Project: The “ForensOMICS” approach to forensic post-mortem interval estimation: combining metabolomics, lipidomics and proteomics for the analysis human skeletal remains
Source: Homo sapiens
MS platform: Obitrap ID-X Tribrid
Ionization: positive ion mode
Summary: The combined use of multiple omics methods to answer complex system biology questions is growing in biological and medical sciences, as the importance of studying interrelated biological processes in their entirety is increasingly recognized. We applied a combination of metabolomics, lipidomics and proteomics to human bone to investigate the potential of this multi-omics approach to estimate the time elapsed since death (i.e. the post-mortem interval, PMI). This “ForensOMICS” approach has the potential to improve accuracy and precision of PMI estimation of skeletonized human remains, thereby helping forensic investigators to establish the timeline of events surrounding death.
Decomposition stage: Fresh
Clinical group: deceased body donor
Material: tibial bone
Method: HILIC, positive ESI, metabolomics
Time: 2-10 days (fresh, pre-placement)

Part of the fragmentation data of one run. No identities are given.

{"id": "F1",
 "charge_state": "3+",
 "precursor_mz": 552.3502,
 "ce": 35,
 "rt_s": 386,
 "mz": [1468.9429, 983.3315, 902.4725, 648.8787, 598.8491, 535.4558, 525.1144, 481.4015, 385.7259, 343.4077, 296.0370, 269.0281, 221.1372, 199.1245, 182.2378, 177.1114, 173.4624, 155.0983],
 "RelativeIntensity": [12, 12, 13, 13, 12, 40, 11, 11, 11, 11, 11, 14, 34, 25, 11, 48, 100, 15]}

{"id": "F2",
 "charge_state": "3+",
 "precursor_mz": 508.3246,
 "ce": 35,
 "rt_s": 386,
 "mz": [819.1467, 551.9715, 491.4291, 410.8555, 310.1034, 309.8447, 309.1902, 289.5959, 283.1741, 243.1501, 234.2897, 229.6504, 221.1374, 199.1249, 177.1115, 173.4678, 173.4576, 133.0853],
 "RelativeIntensity": [10, 10, 39, 10, 11, 11, 15, 9, 12, 14, 9, 16, 38, 17, 47, 28, 62, 100]}

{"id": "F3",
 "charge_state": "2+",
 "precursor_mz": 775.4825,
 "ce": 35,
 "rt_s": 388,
 "mz": [1307.5861, 1260.1125, 1208.9172, 1196.2990, 1137.7089, 775.4878, 736.0012, 691.3915, 617.2210, 533.5593, 401.5685, 309.1894, 243.1505, 221.1375, 177.1112, 173.4596, 133.0853, 131.0698],
 "RelativeIntensity": [9, 8, 8, 11, 14, 8, 8, 9, 8, 8, 8, 9, 9, 19, 30, 100, 67, 11]}

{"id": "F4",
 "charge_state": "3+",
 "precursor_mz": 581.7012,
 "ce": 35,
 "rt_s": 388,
 "mz": [1523.3260, 1335.0912, 938.4465, 537.5338, 441.7009, 305.1436, 282.2777, 243.1505, 221.1375, 199.1243, 177.1114, 173.4644, 173.4573, 147.3776, 147.3691, 147.3605, 147.3513, 147.3427],
 "RelativeIntensity": [35, 32, 34, 75, 30, 29, 36, 51, 97, 64, 100, 34, 33, 29, 37, 47, 33, 32]}

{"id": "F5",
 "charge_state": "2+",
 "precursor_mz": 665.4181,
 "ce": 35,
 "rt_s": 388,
 "mz": [1172.0381, 1092.6732, 799.5923, 691.5035, 656.9020, 397.2433, 339.6561, 265.1635, 251.6635, 221.1378, 207.6371, 199.1248, 177.1112, 173.4662, 173.4566, 161.8158, 133.0853, 131.0697],
 "RelativeIntensity": [8, 14, 8, 8, 12, 10, 8, 9, 10, 26, 8, 15, 44, 33, 47, 8, 100, 11]}

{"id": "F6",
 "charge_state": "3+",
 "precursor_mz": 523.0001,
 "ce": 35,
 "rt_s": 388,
 "mz": [689.8170, 584.9282, 492.3544, 353.2142, 271.2539, 243.1499, 229.6503, 228.1332, 221.1376, 199.1243, 177.1112, 173.4636, 147.3796, 147.3625, 147.3534, 147.3445, 147.3355, 133.0852],
 "RelativeIntensity": [12, 12, 13, 13, 12, 13, 11, 26, 41, 24, 48, 20, 14, 25, 17, 15, 12, 100]}

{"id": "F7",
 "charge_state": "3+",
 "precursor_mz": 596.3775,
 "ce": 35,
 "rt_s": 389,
 "mz": [914.7236, 700.2913, 680.6226, 579.4802, 579.0385, 550.5699, 535.7892, 535.3336, 398.1729, 393.9377, 326.4215, 265.1638, 221.1377, 199.1249, 180.3419, 177.1112, 173.4644, 173.4548],
 "RelativeIntensity": [11, 11, 12, 20, 15, 11, 13, 14, 13, 13, 11, 14, 39, 26, 11, 61, 100, 41]}

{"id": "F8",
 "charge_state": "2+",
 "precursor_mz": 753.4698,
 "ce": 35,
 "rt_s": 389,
 "mz": [1137.7075, 1007.5078, 753.4744, 745.3293, 682.2369, 519.8240, 362.9096, 298.0696, 221.1372, 220.1325, 177.1114, 173.4651, 173.4583, 147.3672, 147.3589, 147.3486, 147.3387, 133.0852],
 "RelativeIntensity": [17, 15, 18, 14, 14, 13, 14, 14, 20, 13, 51, 17, 15, 20, 20, 17, 15, 100]}

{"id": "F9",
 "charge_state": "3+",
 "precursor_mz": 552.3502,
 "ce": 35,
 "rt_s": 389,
 "mz": [987.9039, 916.4632, 535.4552, 351.8622, 348.9162, 303.3236, 254.7165, 221.1377, 199.1239, 194.6049, 187.8608, 177.1114, 173.4626, 155.2406, 155.0982, 146.6215],
 "RelativeIntensity": [22, 21, 64, 22, 16, 18, 19, 67, 32, 16, 18, 100, 29, 18, 23, 16]}

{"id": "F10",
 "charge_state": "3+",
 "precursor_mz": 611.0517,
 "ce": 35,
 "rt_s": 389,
 "mz": [960.7867, 934.0454, 570.7112, 566.5666, 442.7380, 264.8317, 221.1376, 199.1238, 177.1112, 173.4645, 173.4577, 155.0985, 147.3802, 147.3718, 147.3636, 147.3555, 147.3473, 147.3394],
 "RelativeIntensity": [31, 30, 87, 31, 52, 29, 64, 28, 100, 40, 38, 37, 29, 35, 46, 53, 37, 28]}

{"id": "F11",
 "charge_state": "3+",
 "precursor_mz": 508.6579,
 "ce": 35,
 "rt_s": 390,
 "mz": [1415.5887, 843.5395, 491.4289, 444.0205, 340.6085, 306.8556, 283.1722, 247.5226, 229.6512, 228.9680, 221.1371, 208.0155, 199.1253, 177.1114, 173.4609, 161.4998, 155.0984, 133.0853],
 "RelativeIntensity": [11, 11, 38, 12, 11, 11, 11, 11, 12, 10, 26, 10, 22, 69, 60, 9, 17, 100]}

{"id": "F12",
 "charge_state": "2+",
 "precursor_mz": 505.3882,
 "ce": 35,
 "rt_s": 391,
 "mz": [902.7905, 730.8336, 730.7607, 715.3860, 561.3379, 496.8773, 493.0687, 362.2220, 335.8894, 309.1896, 282.7918, 221.1375, 203.6223, 177.1116, 173.4588, 136.3694, 133.0853, 129.7611],
 "RelativeIntensity": [15, 13, 14, 13, 14, 14, 11, 21, 12, 13, 12, 18, 11, 27, 100, 9, 66, 10]}

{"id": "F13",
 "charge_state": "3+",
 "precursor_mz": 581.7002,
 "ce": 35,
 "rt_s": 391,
 "mz": [1150.2288, 900.5466, 872.5354, 685.4456, 630.8271, 562.3311, 540.2844, 537.5336, 513.3989, 353.2151, 299.3059, 293.6074, 282.2771, 251.6641, 221.1376, 199.1245, 177.1113, 173.4619],
 "RelativeIntensity": [19, 18, 19, 22, 18, 18, 18, 46, 19, 23, 24, 17, 34, 17, 60, 36, 100, 72]}

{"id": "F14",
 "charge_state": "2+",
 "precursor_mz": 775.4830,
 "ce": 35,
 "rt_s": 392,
 "mz": [1210.9331, 1079.1718, 775.4866, 719.0134, 605.6657, 407.9897, 390.9076, 355.0689, 221.1376, 216.5084, 199.1244, 177.1113, 173.4617, 147.3799, 147.3618, 147.3526, 147.3447, 133.0852],
 "RelativeIntensity": [15, 15, 18, 15, 14, 16, 15, 19, 34, 14, 21, 45, 26, 23, 25, 23, 20, 100]}

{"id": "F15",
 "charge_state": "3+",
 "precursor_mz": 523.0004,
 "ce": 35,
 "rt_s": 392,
 "mz": [1543.0759, 1124.3658, 739.1293, 680.4086, 354.8560, 342.9869, 309.1891, 285.1556, 256.1642, 239.7500, 228.1337, 221.1375, 199.6258, 199.1244, 177.1116, 173.4596, 134.0888, 133.0853],
 "RelativeIntensity": [12, 12, 13, 11, 11, 11, 12, 14, 14, 10, 24, 41, 12, 29, 49, 100, 13, 97]}

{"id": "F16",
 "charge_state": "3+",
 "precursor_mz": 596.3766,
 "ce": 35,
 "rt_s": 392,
 "mz": [1254.6541, 579.4803, 381.2138, 353.2161, 324.2006, 323.1028, 314.2000, 309.1887, 283.1739, 263.5753, 243.1502, 221.1373, 199.1245, 177.1113, 173.4647, 173.4576, 173.0231, 171.3948],
 "RelativeIntensity": [26, 68, 30, 32, 19, 20, 21, 27, 28, 20, 30, 74, 29, 100, 28, 33, 21, 20]}

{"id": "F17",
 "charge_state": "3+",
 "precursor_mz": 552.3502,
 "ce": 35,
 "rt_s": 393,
 "mz": [1512.9723, 1335.6288, 679.4028, 540.4680, 535.4545, 378.8053, 353.2168, 270.8388, 243.1501, 228.2984, 223.3739, 221.1375, 221.0376, 199.1240, 184.0724, 177.1113, 175.0961, 173.4626],
 "RelativeIntensity": [13, 13, 12, 10, 38, 12, 11, 12, 13, 11, 9, 35, 10, 18, 34, 52, 11, 100]}

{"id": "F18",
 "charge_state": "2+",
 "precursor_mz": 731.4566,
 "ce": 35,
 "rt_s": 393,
 "mz": [1033.0439, 723.4403, 668.5905, 506.1415, 481.1357, 480.3434, 470.9511, 333.3294, 329.1345, 279.7268, 267.0587, 261.1012, 221.1376, 199.1239, 177.1113, 173.4622, 148.5279, 133.0853],
 "RelativeIntensity": [9, 11, 9, 10, 9, 8, 9, 9, 8, 8, 8, 9, 21, 12, 46, 79, 8, 100]}

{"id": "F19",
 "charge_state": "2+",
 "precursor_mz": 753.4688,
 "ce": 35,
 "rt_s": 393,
 "mz": [1414.2699, 1403.8746, 1328.3925, 1036.5378, 664.3221, 607.0038, 505.5448, 462.0377, 324.4287, 308.9974, 269.6553, 229.6511, 178.3165, 177.1114, 173.4610, 149.3465, 148.8751, 133.0852],
 "RelativeIntensity": [16, 17, 14, 16, 17, 15, 16, 14, 15, 14, 14, 16, 12, 16, 100, 10, 10, 81]}

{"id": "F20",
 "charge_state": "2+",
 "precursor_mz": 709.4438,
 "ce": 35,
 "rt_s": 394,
 "mz": [1259.2540, 1211.9363, 709.4438, 697.5629, 664.4539, 544.4756, 542.0298, 496.2682, 495.2652, 440.2039, 276.1920, 243.1497, 221.1372, 199.1239, 177.1113, 173.4592, 133.0852, 131.0699],
 "RelativeIntensity": [9, 10, 14, 9, 26, 8, 9, 20, 17, 13, 8, 10, 27, 14, 26, 100, 89, 12]}

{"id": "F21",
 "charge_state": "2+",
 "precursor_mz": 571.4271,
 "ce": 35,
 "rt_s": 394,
 "mz": [1045.3236, 563.4155, 428.7625, 343.6282, 339.0202, 331.1732, 260.5978, 226.1494, 186.4287, 178.1147, 177.1114, 173.4640, 173.4568, 147.3639, 147.3551, 147.3454, 138.0505, 133.0852],
 "RelativeIntensity": [18, 26, 21, 15, 14, 15, 14, 14, 14, 15, 39, 15, 18, 27, 26, 16, 13, 100]}

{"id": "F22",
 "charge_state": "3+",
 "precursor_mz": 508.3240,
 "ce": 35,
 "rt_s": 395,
 "mz": [1474.5280, 930.1378, 842.3703, 710.8633, 686.8284, 679.4101, 628.4556, 491.4292, 471.5471, 376.0525, 283.1749, 243.1505, 221.1377, 199.1241, 177.1114, 173.4652, 173.4578, 133.0852],
 "RelativeIntensity": [16, 12, 13, 15, 13, 13, 15, 34, 12, 12, 17, 13, 27, 26, 62, 22, 19, 100]}

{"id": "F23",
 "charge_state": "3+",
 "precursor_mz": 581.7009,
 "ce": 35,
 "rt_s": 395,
 "mz": [1546.8649, 1351.9146, 1230.8052, 1077.7996, 876.6146, 803.9849, 537.5334, 491.2940, 428.7808, 282.2775, 243.1501, 221.1373, 199.1246, 192.7454, 177.1112, 174.2786, 173.4648, 173.4554],
 "RelativeIntensity": [20, 19, 23, 21, 20, 25, 30, 22, 20, 27, 35, 48, 31, 19, 97, 18, 100, 52]}

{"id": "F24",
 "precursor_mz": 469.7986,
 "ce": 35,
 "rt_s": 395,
 "mz": [437.4647, 326.8804, 300.1374, 294.0190, 279.7524, 263.1725, 177.1115, 133.0853, 105.0694, 89.9567, 89.0591, 87.0435],
 "RelativeIntensity": [55, 56, 58, 59, 50, 58, 60, 100, 60, 57, 84, 58]}

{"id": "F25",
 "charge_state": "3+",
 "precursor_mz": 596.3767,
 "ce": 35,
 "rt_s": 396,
 "mz": [1474.4829, 921.5128, 657.3992, 579.4809, 379.6940, 309.1898, 281.9916, 277.4821, 263.1089, 243.1501, 221.1378, 214.4952, 199.1241, 190.5451, 177.1113, 173.4680, 173.4586, 155.0981],
 "RelativeIntensity": [10, 12, 11, 39, 10, 14, 10, 10, 9, 13, 27, 8, 14, 8, 50, 18, 100, 8]}

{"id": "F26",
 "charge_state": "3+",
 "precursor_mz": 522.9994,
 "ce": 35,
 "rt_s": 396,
 "mz": [1474.4597, 780.2855, 532.9464, 487.5162, 386.7720, 330.8432, 282.1660, 260.7676, 221.1377, 206.9864, 177.1114, 173.4662, 173.4567, 146.3817, 137.6658, 137.4064, 133.0852, 131.0694],
 "RelativeIntensity": [10, 12, 11, 11, 11, 11, 10, 11, 32, 9, 50, 55, 74, 8, 10, 8, 100, 13]}

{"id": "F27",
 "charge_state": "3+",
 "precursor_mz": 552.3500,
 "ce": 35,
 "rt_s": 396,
 "mz": [828.5148, 753.4624, 679.4075, 535.4540, 534.3160, 524.8319, 285.5143, 243.1501, 221.1372, 199.1242, 186.6376, 184.0725, 177.1111, 175.0954, 173.4628, 147.3722, 147.3616, 147.3539],
 "RelativeIntensity": [20, 22, 20, 56, 24, 25, 29, 22, 50, 29, 19, 22, 100, 25, 44, 24, 28, 31]}

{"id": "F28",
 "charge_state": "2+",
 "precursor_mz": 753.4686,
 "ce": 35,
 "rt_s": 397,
 "mz": [1313.1920, 845.8381, 731.3658, 584.7384, 476.3503, 461.9662, 391.7761, 247.0868, 211.1850, 199.1239, 180.9005, 177.1109, 173.4599, 168.5587, 164.0390, 145.0256, 137.7458, 133.0852],
 "RelativeIntensity": [8, 8, 8, 7, 8, 7, 8, 7, 6, 6, 7, 7, 100, 6, 7, 6, 7, 35]}

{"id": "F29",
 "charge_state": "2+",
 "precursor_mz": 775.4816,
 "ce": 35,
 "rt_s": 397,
 "mz": [1344.4988, 1225.7484, 985.9957, 826.1006, 805.2369, 767.4717, 767.3977, 766.8383, 401.5425, 199.1251, 178.9324, 177.1114, 173.4633, 147.3650, 147.3562, 147.3461, 147.3388, 133.0852],
 "RelativeIntensity": [20, 25, 25, 21, 23, 25, 26, 24, 24, 28, 21, 34, 27, 23, 39, 22, 21, 100]}

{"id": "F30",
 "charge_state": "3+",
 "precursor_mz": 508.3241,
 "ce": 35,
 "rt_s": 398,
 "mz": [1322.9314, 1198.9344, 978.3828, 685.9399, 635.4955, 624.4205, 557.3147, 541.5881, 491.4291, 270.8385, 239.1481, 221.1376, 199.1242, 177.1112, 173.4669, 173.4577, 155.0993, 133.0853],
 "RelativeIntensity": [15, 18, 15, 16, 14, 14, 16, 18, 38, 17, 16, 30, 27, 65, 32, 90, 15, 100]}

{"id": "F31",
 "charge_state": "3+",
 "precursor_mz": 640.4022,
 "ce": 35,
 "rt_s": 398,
 "mz": [1878.1292, 1601.3628, 1473.3478, 1165.5297, 1077.4531, 1019.7296, 881.3151, 705.7718, 623.5064, 593.5069, 583.8455, 577.5105, 326.3736, 244.0272, 221.1381, 219.5210, 177.1110, 173.4594],
 "RelativeIntensity": [26, 24, 29, 29, 25, 29, 24, 27, 100, 25, 27, 23, 26, 21, 30, 20, 53, 55]}

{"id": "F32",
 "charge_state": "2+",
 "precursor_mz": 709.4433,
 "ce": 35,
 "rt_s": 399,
 "mz": [1271.6899, 961.4452, 698.8306, 676.4175, 664.4548, 496.2687, 495.2637, 477.1540, 428.7951, 374.8746, 353.2171, 328.8592, 221.1375, 177.1113, 175.0957, 173.4638, 173.4547, 133.0852],
 "RelativeIntensity": [12, 12, 12, 10, 32, 25, 12, 10, 11, 11, 10, 10, 23, 55, 13, 68, 19, 100]}

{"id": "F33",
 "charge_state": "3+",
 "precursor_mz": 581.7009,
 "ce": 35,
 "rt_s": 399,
 "mz": [690.5059, 537.5325, 509.7003, 497.6064, 282.2793, 278.3458, 243.1507, 242.7333, 229.6508, 221.1376, 216.7570, 177.1113, 173.4626, 147.3787, 147.3707, 147.3616, 147.3532, 147.3440],
 "RelativeIntensity": [22, 45, 23, 20, 22, 20, 39, 28, 23, 40, 20, 100, 37, 21, 29, 35, 42, 22]}

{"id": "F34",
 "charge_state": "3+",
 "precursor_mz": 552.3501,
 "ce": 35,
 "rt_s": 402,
 "mz": [1397.6663, 1048.6355, 535.4560, 443.7809, 325.3198, 265.1639, 221.1374, 199.1248, 177.1112, 173.4621],
 "RelativeIntensity": [28, 31, 79, 23, 26, 42, 68, 31, 100, 74]}

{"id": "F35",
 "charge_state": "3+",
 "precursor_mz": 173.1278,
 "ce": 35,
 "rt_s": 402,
 "mz": [485.7558, 359.2392, 173.1277, 147.3668, 147.3563, 147.3465, 147.3378, 146.0121, 127.1224, 84.0804, 82.1232, 74.0960, 72.0803],
 "RelativeIntensity": [2, 3, 100, 4, 5, 3, 3, 2, 67, 4, 3, 5, 77]}

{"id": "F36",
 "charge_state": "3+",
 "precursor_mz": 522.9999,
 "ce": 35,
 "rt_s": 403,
 "mz": [1347.5123, 1277.5823, 652.4070, 472.4817, 468.6036, 330.2640, 262.5573, 229.7019, 221.1375, 177.1113, 173.4610, 147.3812, 147.3716, 147.3628, 147.3529, 147.3430, 147.3347, 133.0852],
 "RelativeIntensity": [22, 18, 20, 16, 16, 16, 16, 17, 47, 67, 35, 21, 16, 28, 25, 23, 18, 100]}

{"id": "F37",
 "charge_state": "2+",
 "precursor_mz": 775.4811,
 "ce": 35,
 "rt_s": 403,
 "mz": [759.8500, 723.3840, 699.8648, 289.9070, 269.9744, 258.8707, 244.6142, 221.1376, 177.1113, 173.4622, 153.5395, 147.3751, 147.3667, 147.3569, 147.3481, 147.3385, 139.2041, 133.0853],
 "RelativeIntensity": [15, 19, 13, 14, 14, 15, 12, 31, 41, 28, 13, 18, 20, 23, 20, 12, 11, 100]}

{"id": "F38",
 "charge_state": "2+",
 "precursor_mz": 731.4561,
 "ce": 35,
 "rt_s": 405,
 "mz": [1035.8485, 936.8930, 464.7190, 409.7593, 349.7227, 297.1689, 270.1961, 198.2636, 177.1111, 176.5050, 173.4638, 173.4545, 159.3749, 150.5318, 133.0851],
 "RelativeIntensity": [12, 12, 10, 11, 9, 10, 10, 12, 24, 9, 100, 24, 8, 8, 72]}

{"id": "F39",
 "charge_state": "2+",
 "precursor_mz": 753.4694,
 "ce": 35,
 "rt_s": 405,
 "mz": [1093.6759, 934.8774, 842.9478, 696.3280, 631.5496, 508.4828, 487.0478, 454.2204, 430.7662, 391.3811, 325.5198, 287.0641, 257.4818, 221.1375, 177.1113, 173.4629, 173.4537, 133.0851],
 "RelativeIntensity": [13, 11, 12, 13, 11, 11, 13, 11, 10, 12, 12, 10, 11, 18, 42, 100, 19, 63]}

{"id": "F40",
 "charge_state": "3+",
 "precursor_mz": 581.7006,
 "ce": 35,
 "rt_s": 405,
 "mz": [1513.3319, 1370.6010, 727.7959, 723.6860, 537.5324, 509.4148, 282.2778, 228.3326, 221.1370, 206.3906, 199.1243, 177.1113, 173.4652, 173.4579, 147.3766, 147.3680, 147.3590, 147.3499],
 "RelativeIntensity": [43, 45, 36, 38, 98, 36, 100, 40, 71, 42, 66, 97, 63, 61, 45, 56, 69, 54]}

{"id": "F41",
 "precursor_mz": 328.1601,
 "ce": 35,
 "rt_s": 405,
 "mz": [249.2784, 227.9290, 223.1562, 160.8609, 136.0749, 133.0854, 117.0730, 116.9424, 108.1347, 98.9834, 93.0360, 89.0594, 83.9049, 82.0471, 70.0647, 60.0607],
 "RelativeIntensity": [54, 47, 52, 47, 52, 57, 51, 52, 56, 65, 62, 76, 49, 49, 100, 42]}

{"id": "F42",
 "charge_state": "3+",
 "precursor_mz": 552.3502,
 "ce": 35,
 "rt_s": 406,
 "mz": [1434.4116, 1092.6898, 1047.0593, 535.4549, 481.8261, 283.1734, 274.2475, 274.2149, 272.2455, 243.1504, 221.1375, 199.1245, 177.1113, 174.1895, 173.4649, 173.4579, 169.3366, 161.9221],
 "RelativeIntensity": [24, 24, 28, 73, 22, 32, 26, 22, 21, 33, 43, 37, 100, 20, 20, 33, 21, 23]}

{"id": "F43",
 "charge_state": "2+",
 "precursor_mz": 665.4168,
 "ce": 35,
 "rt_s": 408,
 "mz": [1022.2496, 549.6122, 348.4424, 320.2835, 287.2177, 221.1382, 203.5175, 197.9379, 190.3152, 177.1113, 173.4603, 173.1157, 161.5767, 147.3829, 147.3748, 147.3644, 147.3535, 133.0853],
 "RelativeIntensity": [18, 16, 14, 16, 15, 20, 12, 12, 13, 46, 29, 11, 12, 12, 18, 24, 23, 100]}

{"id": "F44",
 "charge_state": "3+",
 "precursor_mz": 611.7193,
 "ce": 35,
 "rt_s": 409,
 "mz": [1253.6564, 1126.0111, 1001.4841, 709.0844, 707.9396, 588.7228, 570.7107, 496.7115, 469.7218, 442.7353, 318.7916, 229.6499, 177.1111, 173.4607, 147.3852, 147.3676, 147.3590, 147.3514],
 "RelativeIntensity": [19, 20, 21, 21, 22, 49, 100, 52, 25, 24, 31, 19, 38, 30, 19, 33, 36, 21]}

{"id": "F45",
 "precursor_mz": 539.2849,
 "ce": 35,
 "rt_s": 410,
 "mz": [488.9154, 330.8445, 291.8379, 283.1740, 270.1155, 269.1133, 249.1324, 199.1245, 182.0804, 176.8762, 133.0855, 93.9447, 91.0315, 89.0592, 87.0436],
 "RelativeIntensity": [39, 49, 33, 33, 58, 36, 36, 37, 35, 32, 84, 31, 38, 100, 40]}

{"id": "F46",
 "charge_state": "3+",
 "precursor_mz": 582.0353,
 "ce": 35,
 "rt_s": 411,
 "mz": [1124.5527, 913.0457, 537.5337, 460.4962, 282.2785, 243.1506, 221.1373, 199.1240, 178.5634, 177.1113, 173.4638, 173.4564, 147.3833, 147.3755, 147.3660, 147.3584, 147.3493, 147.3410],
 "RelativeIntensity": [39, 38, 57, 42, 70, 77, 78, 63, 40, 100, 55, 40, 46, 47, 43, 77, 43, 40]}

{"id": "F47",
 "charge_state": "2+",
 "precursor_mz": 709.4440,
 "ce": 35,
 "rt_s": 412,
 "mz": [1093.6644, 1048.6562, 664.4551, 552.3284, 496.2688, 492.7275, 387.3809, 334.5349, 221.1378, 199.1248, 193.7020, 184.8879, 177.1113, 175.0949, 173.4648, 173.4552, 133.0852, 131.0696],
 "RelativeIntensity": [14, 14, 57, 14, 41, 13, 13, 12, 22, 23, 11, 13, 44, 12, 100, 48, 73, 11]}

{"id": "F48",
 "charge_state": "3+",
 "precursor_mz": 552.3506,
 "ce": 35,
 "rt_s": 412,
 "mz": [906.0081, 682.6671, 606.0193, 567.1259, 535.4545, 320.9897, 291.2627, 288.1682, 251.6639, 221.1377, 177.1112, 173.4590, 147.3703, 147.3616, 147.3525, 147.3441, 139.5226, 138.4556],
 "RelativeIntensity": [24, 23, 28, 22, 72, 24, 24, 23, 25, 53, 100, 44, 25, 47, 42, 34, 22, 22]}

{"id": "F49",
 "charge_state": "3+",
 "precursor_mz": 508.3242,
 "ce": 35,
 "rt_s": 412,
 "mz": [968.0001, 720.4167, 651.4062, 511.0058, 491.4289, 477.7544, 390.3946, 366.6896, 308.5737, 221.1372, 177.1113, 173.4592, 155.0986, 147.3737, 147.3638, 147.3544, 147.3447, 133.0852],
 "RelativeIntensity": [15, 15, 13, 13, 29, 12, 14, 15, 13, 29, 33, 31, 17, 16, 30, 18, 17, 100]}

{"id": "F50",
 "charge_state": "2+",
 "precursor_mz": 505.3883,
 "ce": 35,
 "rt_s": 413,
 "mz": [825.8850, 692.6582, 680.7467, 654.0485, 488.5099, 459.2778, 425.6793, 391.1381, 293.2223, 221.1372, 189.0301, 177.1113, 173.4626, 171.0760, 147.3672, 147.3579, 147.3485, 133.0851],
 "RelativeIntensity": [24, 26, 23, 24, 21, 22, 21, 24, 21, 23, 22, 57, 41, 23, 29, 53, 28, 100]}

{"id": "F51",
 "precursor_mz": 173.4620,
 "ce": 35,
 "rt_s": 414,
 "mz": [142.8907, 127.1225, 88.9160, 72.0804],
 "RelativeIntensity": [53, 100, 44, 100]}

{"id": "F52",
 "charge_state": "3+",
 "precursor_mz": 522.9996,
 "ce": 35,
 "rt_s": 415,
 "mz": [1474.3652, 1092.8926, 643.6077, 562.6794, 543.5065, 493.2663, 491.7612, 304.1503, 229.6504, 185.2033, 177.1113, 173.4605, 147.3817, 147.3729, 147.3634, 147.3552, 147.3452, 133.0852],
 "RelativeIntensity": [20, 20, 17, 18, 18, 18, 17, 17, 21, 19, 67, 42, 18, 26, 21, 29, 19, 100]}

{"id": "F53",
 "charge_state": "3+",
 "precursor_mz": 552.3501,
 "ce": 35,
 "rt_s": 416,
 "mz": [1578.7300, 628.2147, 535.4555, 507.8283, 415.7484, 354.5287, 299.9612, 283.1725, 243.1502, 228.2204, 221.1375, 177.1112, 173.4643, 173.4573, 147.3693, 147.3607, 147.3514, 147.3432],
 "RelativeIntensity": [37, 36, 76, 29, 38, 30, 28, 47, 31, 30, 61, 100, 49, 37, 45, 50, 49, 38]}

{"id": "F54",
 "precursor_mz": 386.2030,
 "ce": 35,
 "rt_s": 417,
 "mz": [370.9032, 327.1910, 325.3289, 225.1210, 219.7576, 194.1700, 180.1471, 169.2034, 136.8383, 131.8786, 131.0809, 104.1149, 86.0596, 70.0646],
 "RelativeIntensity": [37, 40, 49, 36, 32, 36, 41, 30, 31, 33, 100, 30, 79, 34]}

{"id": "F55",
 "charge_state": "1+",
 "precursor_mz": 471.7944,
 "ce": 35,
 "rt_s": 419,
 "mz": [457.4023, 457.3642, 339.3605, 286.9473, 251.2483, 226.1767, 200.9051, 145.0488, 112.0544, 85.0280],
 "RelativeIntensity": [50, 45, 49, 51, 44, 45, 49, 100, 50, 63]}

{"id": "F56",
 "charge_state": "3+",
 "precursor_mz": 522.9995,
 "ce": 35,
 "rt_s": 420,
 "mz": [804.3516, 378.4167, 344.3341, 332.1277, 330.8439, 282.8365, 280.8639, 256.0375, 250.1826, 242.1455, 227.2780, 221.1377, 193.2852, 177.1117, 173.4599, 170.2473, 140.7545, 133.0852],
 "RelativeIntensity": [11, 10, 12, 12, 11, 10, 9, 11, 10, 10, 12, 23, 9, 20, 100, 10, 11, 50]}

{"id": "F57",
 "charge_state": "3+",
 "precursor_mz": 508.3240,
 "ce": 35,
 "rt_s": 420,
 "mz": [1099.5341, 905.5694, 671.9138, 491.4292, 326.3991, 265.0835, 221.1370, 220.6042, 199.1243, 177.1113, 173.4624, 164.5747, 160.5133, 154.0530, 141.0651, 138.4003, 133.0852, 131.0406],
 "RelativeIntensity": [31, 22, 23, 69, 22, 21, 45, 19, 58, 58, 39, 24, 20, 18, 21, 18, 100, 21]}

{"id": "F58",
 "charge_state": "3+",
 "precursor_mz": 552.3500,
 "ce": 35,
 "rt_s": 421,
 "mz": [1610.0249, 1583.5480, 1457.1390, 985.3835, 868.6567, 833.2748, 720.2171, 700.0726, 535.4551, 395.4688, 312.8833, 308.0272, 221.1376, 199.1239, 177.1111, 173.4567, 157.0378],
 "RelativeIntensity": [68, 56, 60, 52, 49, 51, 49, 53, 100, 50, 49, 44, 58, 41, 82, 61, 35]}

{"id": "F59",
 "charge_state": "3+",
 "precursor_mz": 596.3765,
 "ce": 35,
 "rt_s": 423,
 "mz": [1677.8170, 866.7791, 579.4816, 378.8980, 284.9218, 237.4279, 221.1373, 199.1245, 177.1118, 173.4611, 169.3180, 164.8912, 162.9710, 159.8765, 147.3732, 147.3653, 147.3559, 147.3479],
 "RelativeIntensity": [57, 48, 100, 50, 40, 33, 60, 43, 68, 84, 33, 35, 32, 34, 67, 87, 77, 57]}

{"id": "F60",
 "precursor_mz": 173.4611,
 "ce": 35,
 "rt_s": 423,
 "mz": [173.4641, 119.9216, 117.7917, 103.0880, 97.3039, 94.8626, 80.2797, 64.8630, 61.8050],
 "RelativeIntensity": [100, 10, 10, 10, 10, 11, 9, 11, 9]}

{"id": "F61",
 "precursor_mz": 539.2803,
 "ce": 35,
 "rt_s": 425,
 "mz": [330.8437, 295.8778, 283.7325, 230.1815, 222.0306, 201.8869, 190.9568, 157.1046, 140.0700, 133.0853, 125.0813, 123.0217, 89.0593, 80.0742],
 "RelativeIntensity": [100, 34, 34, 41, 31, 33, 32, 40, 38, 91, 31, 34, 90, 31]}

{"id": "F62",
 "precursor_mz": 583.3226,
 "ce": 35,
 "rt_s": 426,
 "mz": [583.3216, 538.5361, 420.2589, 382.0144, 282.2790, 239.1852, 231.1127, 218.1526, 197.1638, 197.1305, 152.1428, 144.9571, 142.8158, 137.1766, 133.0856, 100.8512, 89.0592],
 "RelativeIntensity": [100, 7, 7, 6, 10, 5, 9, 8, 6, 6, 15, 5, 6, 6, 6, 5, 19]}

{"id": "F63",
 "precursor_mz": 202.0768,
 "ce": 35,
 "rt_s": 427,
 "mz": [202.0770, 165.9034, 102.0909, 90.9819, 65.0710],
 "RelativeIntensity": [100, 3, 4, 3, 3]}

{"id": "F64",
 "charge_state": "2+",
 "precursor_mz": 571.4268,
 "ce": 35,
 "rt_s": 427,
 "mz": [653.4052, 635.3834, 563.9159, 265.4925, 243.8571, 221.1367, 203.7504, 199.1238, 195.6109, 177.1113, 173.4660, 173.4581, 147.3742, 147.3649, 147.3548, 147.3447, 147.3167, 133.0852],
 "RelativeIntensity": [27, 26, 27, 24, 24, 28, 24, 36, 23, 55, 24, 48, 24, 37, 51, 26, 23, 100]}

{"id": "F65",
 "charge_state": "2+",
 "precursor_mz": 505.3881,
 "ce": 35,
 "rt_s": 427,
 "mz": [981.4351, 838.2668, 529.1210, 508.9281, 425.5617, 390.1167, 387.9769, 362.2219, 296.6773, 281.3845, 243.1501, 242.5057, 211.5795, 177.1114, 173.4596, 166.3165, 164.7966, 133.0852],
 "RelativeIntensity": [9, 8, 10, 9, 8, 7, 8, 15, 7, 7, 8, 8, 7, 13, 100, 8, 8, 36]}

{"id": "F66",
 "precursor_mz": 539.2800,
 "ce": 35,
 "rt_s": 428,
 "mz": [428.1621, 411.2186, 348.9734, 330.8442, 226.1182, 133.0855, 89.0592, 81.8941],
 "RelativeIntensity": [28, 34, 35, 100, 30, 60, 96, 27]}

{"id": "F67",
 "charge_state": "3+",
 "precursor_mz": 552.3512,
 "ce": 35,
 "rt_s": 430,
 "mz": [1402.9073, 759.5910, 658.7455, 535.4548, 516.7955, 381.2114, 276.4587, 261.5312, 256.7216, 223.9818, 221.1377, 177.1115, 173.4660, 173.4556, 141.9646, 138.5759, 137.6903],
 "RelativeIntensity": [26, 21, 22, 34, 22, 32, 18, 22, 19, 20, 33, 36, 100, 90, 14, 14, 13]}

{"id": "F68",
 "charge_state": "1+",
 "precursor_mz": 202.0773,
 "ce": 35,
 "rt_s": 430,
 "mz": [202.0768, 199.8944, 182.9648, 119.1402, 96.0526, 91.0258, 83.8807, 73.0640],
 "RelativeIntensity": [100, 3, 3, 3, 3, 3, 3, 3]}

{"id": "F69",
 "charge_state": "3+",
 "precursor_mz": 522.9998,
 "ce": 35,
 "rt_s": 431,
 "mz": [672.7178, 588.8583, 283.1747, 282.0663, 243.1507, 227.1544, 221.1374, 218.9789, 217.6132, 204.7442, 199.0909, 179.3112, 177.1114, 173.4635, 160.7066, 151.9723, 133.0852],
 "RelativeIntensity": [25, 22, 22, 21, 32, 17, 50, 18, 19, 19, 20, 19, 44, 33, 19, 20, 100]}

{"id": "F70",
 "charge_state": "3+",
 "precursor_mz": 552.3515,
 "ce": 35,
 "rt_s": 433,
 "mz": [1651.5040, 1305.8896, 1278.1229, 537.6986, 535.4553, 408.9266, 313.2950, 291.6938, 263.5742, 221.1370, 199.1235, 177.1114, 173.4593, 147.3743, 147.3652, 147.3567, 147.3469, 147.3389],
 "RelativeIntensity": [47, 44, 44, 38, 92, 41, 46, 38, 41, 78, 69, 100, 87, 48, 69, 66, 63, 41]}

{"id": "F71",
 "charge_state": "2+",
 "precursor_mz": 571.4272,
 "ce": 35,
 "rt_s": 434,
 "mz": [737.5155, 608.8721, 507.6063, 382.3638, 301.6689, 248.2228, 230.6096, 221.1378, 205.6751, 199.1239, 177.1112, 173.8967, 173.4589, 154.7423, 152.9032, 138.9610, 133.0852, 125.1376],
 "RelativeIntensity": [11, 12, 10, 12, 10, 9, 9, 16, 9, 11, 16, 9, 100, 7, 8, 7, 38, 6]}

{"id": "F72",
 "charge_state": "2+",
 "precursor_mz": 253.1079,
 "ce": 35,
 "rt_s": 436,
 "mz": [319.1419, 214.5895, 214.5381, 209.1496, 184.1549, 177.1009, 173.4667, 173.4572, 170.0472, 167.1281, 153.0207, 142.1331, 128.0254, 125.1067, 101.0942, 100.1115, 98.9835, 98.0959],
 "RelativeIntensity": [6, 4, 4, 4, 14, 15, 15, 35, 100, 10, 61, 12, 14, 25, 20, 5, 6, 5]}

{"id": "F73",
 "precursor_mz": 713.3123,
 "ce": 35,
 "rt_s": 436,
 "mz": [532.2427, 514.2264, 489.1972, 475.2211, 457.2104, 447.2258, 429.2159, 402.1666, 312.1571, 225.1241, 223.1087, 205.0981, 197.1289, 182.0816, 177.1027, 136.0761, 91.0544, 89.0598],
 "RelativeIntensity": [22, 3, 5, 11, 11, 17, 16, 5, 11, 4, 16, 5, 6, 4, 4, 100, 5, 6]}

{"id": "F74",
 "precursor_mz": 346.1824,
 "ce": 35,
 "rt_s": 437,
 "mz": [304.3277, 304.2293, 189.9140, 153.1644, 125.9525, 123.0547, 117.0725, 94.1242, 93.0361, 83.0100, 77.0718, 75.0257, 60.0553],
 "RelativeIntensity": [5, 8, 5, 4, 4, 4, 5, 5, 11, 5, 5, 5, 100]}
